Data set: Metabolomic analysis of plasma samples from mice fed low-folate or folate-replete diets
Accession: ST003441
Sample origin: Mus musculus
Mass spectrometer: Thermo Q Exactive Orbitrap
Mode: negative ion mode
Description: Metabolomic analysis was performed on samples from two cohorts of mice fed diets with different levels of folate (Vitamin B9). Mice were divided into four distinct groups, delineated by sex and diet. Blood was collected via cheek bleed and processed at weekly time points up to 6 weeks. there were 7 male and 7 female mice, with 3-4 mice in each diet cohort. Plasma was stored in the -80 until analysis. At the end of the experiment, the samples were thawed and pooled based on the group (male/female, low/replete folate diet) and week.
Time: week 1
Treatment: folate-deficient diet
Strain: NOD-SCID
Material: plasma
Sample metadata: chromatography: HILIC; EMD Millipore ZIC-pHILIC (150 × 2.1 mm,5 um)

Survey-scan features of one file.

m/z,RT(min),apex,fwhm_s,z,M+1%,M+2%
369.061,6.91,3.4e5,11,1,14,-
292.768,6.91,9.1e4,41,-,-,-
236.932,6.91,4.2e4,14,-,-,-
193.036,6.91,4.1e4,12,-,-,-
99.045,6.91,3.8e4,101,-,-,-
167.054,6.91,3.6e4,64,-,-,-
226.109,6.91,3.5e4,89,-,-,-
122.025,6.91,3.3e4,22,-,-,-
103.999,6.93,7.8e4,147,-,-,-
305.019,6.93,5.9e4,15,-,-,-
277.145,6.93,5.9e4,79,-,-,-
170.083,6.93,5.3e4,87,-,-,-
185.023,6.93,4.4e4,15,-,-,-
257.115,6.93,4.3e4,20,-,-,-
179.002,6.93,4.0e4,18,-,-,-
725.515,6.93,3.2e4,19,-,-,-
256.094,6.93,3.2e4,16,-,-,-
265.045,6.95,2.2e5,14,1,11,-
116.929,6.95,1.7e5,20,-,-,-
173.093,6.95,9.3e4,16,-,-,-
195.906,6.95,4.4e4,9,-,-,-
158.083,6.95,4.3e4,18,-,-,-
325.185,6.95,4.0e4,64,-,-,-
549.055,6.95,3.9e4,11,-,-,-
378.964,6.95,3.8e4,19,-,-,-
216.099,6.97,2.9e5,15,1,10,-
244.060,6.97,5.3e4,15,-,-,-
305.037,6.97,5.2e4,12,-,-,-
272.884,6.97,4.9e4,25,-,-,-
487.133,6.97,4.2e4,8,-,-,-
396.866,6.97,3.4e4,24,-,-,-
204.914,6.99,4.5e4,54,-,-,-
454.151,6.99,3.4e4,12,-,-,-
205.833,7.01,4.2e5,108,-,-,-
230.104,7.01,2.5e5,18,-,-,-
207.831,7.01,1.5e5,109,-,-,-
102.056,7.01,9.9e4,18,-,-,-
99.009,7.01,9.0e4,19,-,-,-
94.982,7.01,4.9e4,12,-,-,-
360.972,7.01,4.3e4,11,-,-,-
